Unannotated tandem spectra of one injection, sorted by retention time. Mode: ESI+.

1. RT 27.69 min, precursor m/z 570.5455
m/z 121.1122:3|123.1257:5|135.1539:8|137.1418:5|149.1532:5|163.1797:2|207.2176:4|225.2482:46|253.2603:2|254.2941:21|272.3407:100|283.3553:2|299.2395:17|328.3473:17|496.5870:12|553.5535:3.

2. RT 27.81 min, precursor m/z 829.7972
m/z 95.0852:7|109.1010:4|121.1006:3|123.1165:3|135.1165:2|225.2212:11|254.2864:3|272.2959:7|299.2577:3|523.4718:46|570.5468:100.

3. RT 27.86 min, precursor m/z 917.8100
m/z 537.6953:24|563.6371:23|577.8038:16|591.5441:12|599.7762:16|613.6327:73|625.6818:24|635.5922:34|644.8672:11|647.6249:100|661.6434:48|671.6803:12|787.6147:21|820.8950:15|857.9055:31|881.8312:18|899.6322:33|900.4565:42.

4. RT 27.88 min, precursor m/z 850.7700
m/z 313.3192:2|548.5828:2|549.5682:7|550.5878:13|551.5959:35|552.6096:77|553.5684:72|575.6066:23|576.6026:82|577.6008:100|578.5884:12|579.5812:11|604.6426:4|605.6846:6|815.9206:4|833.1911:2|833.8976:12.

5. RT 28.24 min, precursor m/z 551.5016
m/z 123.1050:12|125.1325:6|137.1190:11|151.1671:8|165.2012:5|211.2634:3|221.2598:11|239.2427:100|239.9364:3|495.3476:3.

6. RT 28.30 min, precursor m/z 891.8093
m/z 564.5605:2|591.6036:52|592.6143:100|593.3467:6|603.6390:30|604.6278:55|609.0994:3|873.9949:4|874.8864:22.

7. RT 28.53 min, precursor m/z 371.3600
m/z 217.2723:15|229.2549:19|243.2726:49|244.2844:100|245.2859:13|257.3200:27|258.3128:65|259.3132:31|260.3100:64|272.2952:15|274.3338:49|286.3494:20|288.3422:53|300.3242:14|314.3681:27.

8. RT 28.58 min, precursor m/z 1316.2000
m/z 704.5216:25|856.8382:15|867.8564:10|900.6972:22|1034.2526:10|1070.0598:13|1092.9515:21|1105.4482:10|1149.1155:40|1182.9904:11|1184.0945:13|1230.1841:12|1231.6913:28|1253.5293:14|1264.5397:21|1267.0930:25|1298.0762:100|1299.3030:73.

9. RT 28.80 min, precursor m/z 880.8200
m/z 552.6251:3|577.6587:32|578.6609:86|579.6423:100|580.6371:86|581.6015:60|605.7041:29|606.6696:87|607.6354:75|862.8901:6|863.9117:17.

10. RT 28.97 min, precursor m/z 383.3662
m/z 135.1120:67|147.1115:51|161.1470:68|163.2109:33|175.1335:54|189.1608:65|203.1802:64|215.1786:44|217.2047:30|229.1558:43|243.1866:100|247.2736:78|257.2128:77|273.2669:60|285.3106:33|299.2606:42|327.2967:55|365.2469:72.

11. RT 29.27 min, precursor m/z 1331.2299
m/z 579.4483:18|673.6871:32|680.7260:22|681.9537:21|1087.8864:20|1127.8451:19|1149.3876:20|1176.1083:22|1202.0675:21|1216.5154:29|1247.2180:19|1260.5981:19|1271.5450:22|1272.7086:70|1285.3763:39|1286.3198:25|1313.7463:33|1314.6002:100.

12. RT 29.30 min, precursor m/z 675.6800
m/z 305.2368:80|306.2426:100|307.2640:33|369.4109:3|370.3494:6|371.3793:4|657.4858:2.

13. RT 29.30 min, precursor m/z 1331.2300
m/z 524.2424:16|673.8019:53|680.8284:74|1002.9487:17|1128.9584:21|1156.0850:18|1177.2931:21|1270.6598:22|1278.1598:21|1279.3087:15|1282.0099:22|1286.0813:22|1287.1993:33|1294.3929:17|1295.5894:23|1306.0662:19|1313.2843:100|1314.1349:26.

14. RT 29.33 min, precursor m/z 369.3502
m/z 135.1040:55|147.1391:52|149.1158:43|161.1429:71|175.1504:43|189.1743:55|203.1812:54|215.1687:44|217.2048:27|219.1793:34|229.1712:37|233.2114:64|243.2211:100|247.2632:24|257.2163:66|259.2296:59|273.2651:43|287.2762:62.

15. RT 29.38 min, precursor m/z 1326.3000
m/z 587.5645:43|605.6096:43|639.6132:61|651.4105:43|673.9527:80|674.8649:66|675.6564:100|751.5007:58|921.4309:56|973.9257:67|1026.2111:80|1134.9258:64|1266.2845:71|1269.9314:91|1296.0486:65|1302.2711:36|1307.7292:91|1308.5250:85.

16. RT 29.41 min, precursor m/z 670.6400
m/z 283.3494:17|284.3055:14|303.2329:60|311.3074:23|312.3264:13|313.3821:9|369.4417:18|370.4171:35|371.4241:23|425.4553:10|532.4100:10|555.4499:12|610.5008:16|611.3154:12|612.5259:26|613.4048:9|652.6004:100|653.4730:51.

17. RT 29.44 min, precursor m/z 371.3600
m/z 135.1339:38|147.1524:36|148.1569:38|149.1676:37|161.1463:44|162.1815:43|176.1834:39|189.1856:37|190.1976:45|216.2139:44|234.2649:43|243.2713:35|244.2725:100|245.2371:51|258.2692:65|259.2941:54|260.2763:62|288.3428:58.

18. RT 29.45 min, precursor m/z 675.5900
m/z 135.1167:3|147.1169:4|149.1324:2|161.1325:4|175.1482:2|305.2450:90|306.2481:77|307.2516:11|369.3514:10|370.3546:19|371.3574:4|675.5956:100.

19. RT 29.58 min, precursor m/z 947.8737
m/z 97.1012:46|135.1285:21|191.7816:21|311.2938:27|311.8058:17|354.9809:22|471.8220:20|481.3310:22|484.4944:31|538.3558:24|555.7212:21|578.5330:27|604.5389:23|647.5891:37|648.6008:100|649.6096:30|665.5419:32|674.6153:75.

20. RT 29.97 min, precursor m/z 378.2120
m/z 95.0852:82|97.0644:81|99.0438:84|109.1003:94|112.9662:55|113.0896:53|115.0758:54|123.0799:78|123.1176:61|150.9776:47|151.9902:50|224.2554:55|289.2506:61|317.1425:98|344.0572:53|360.1130:80|360.1859:100|360.2687:98.

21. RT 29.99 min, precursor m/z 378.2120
m/z 97.1271:15|111.1043:10|113.0373:9|115.1464:13|123.1604:9|141.1497:9|266.2808:10|293.0840:9|318.1353:29|319.2149:22|320.1302:20|332.3134:9|334.2758:15|342.2583:10|343.1958:10|359.2749:14|360.2215:100|361.2703:57.

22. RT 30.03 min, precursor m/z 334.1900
m/z 97.0995:11|101.0688:15|105.0316:12|113.0756:12|115.1403:14|149.1078:8|157.1712:10|171.1629:18|202.1765:8|215.2147:66|274.1028:28|276.2288:16|288.3407:8|292.2561:11|298.1505:10|299.1720:23|316.2274:100|317.2241:60.

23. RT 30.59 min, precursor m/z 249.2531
m/z 118.1488:28|132.1341:100|231.1499:10.

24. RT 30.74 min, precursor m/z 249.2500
m/z 132.1205:100|203.1224:2|231.1469:10.

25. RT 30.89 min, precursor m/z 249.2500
m/z 132.1387:100|189.1909:2|191.0553:2|203.2065:2|231.1797:11.

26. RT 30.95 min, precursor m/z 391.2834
m/z 71.1043:12|113.1150:28|149.0059:81|150.0561:41|167.1189:14|168.1338:8|260.9552:8|262.1566:12|279.2134:35|280.1316:61|332.2467:12|333.2659:5|356.1742:5|357.2239:10|373.3258:9|374.2873:30|375.2126:22|391.2779:100.

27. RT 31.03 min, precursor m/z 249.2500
m/z 118.1374:29|132.1505:100|203.1828:3|207.2380:2|231.1602:10.

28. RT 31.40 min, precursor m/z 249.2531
m/z 118.1136:34|132.1289:100|189.1920:2|231.1734:12.

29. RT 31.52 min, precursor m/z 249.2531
m/z 118.1260:28|132.1171:100|189.0735:3|203.1557:2|231.1908:10.

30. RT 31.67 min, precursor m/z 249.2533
m/z 118.0981:29|132.1192:100|189.1608:3|231.1378:11.

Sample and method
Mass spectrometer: LTQ Velos ETD
Run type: pooled QC
Method: LC-MS/MS lipidomics positive mode
Study: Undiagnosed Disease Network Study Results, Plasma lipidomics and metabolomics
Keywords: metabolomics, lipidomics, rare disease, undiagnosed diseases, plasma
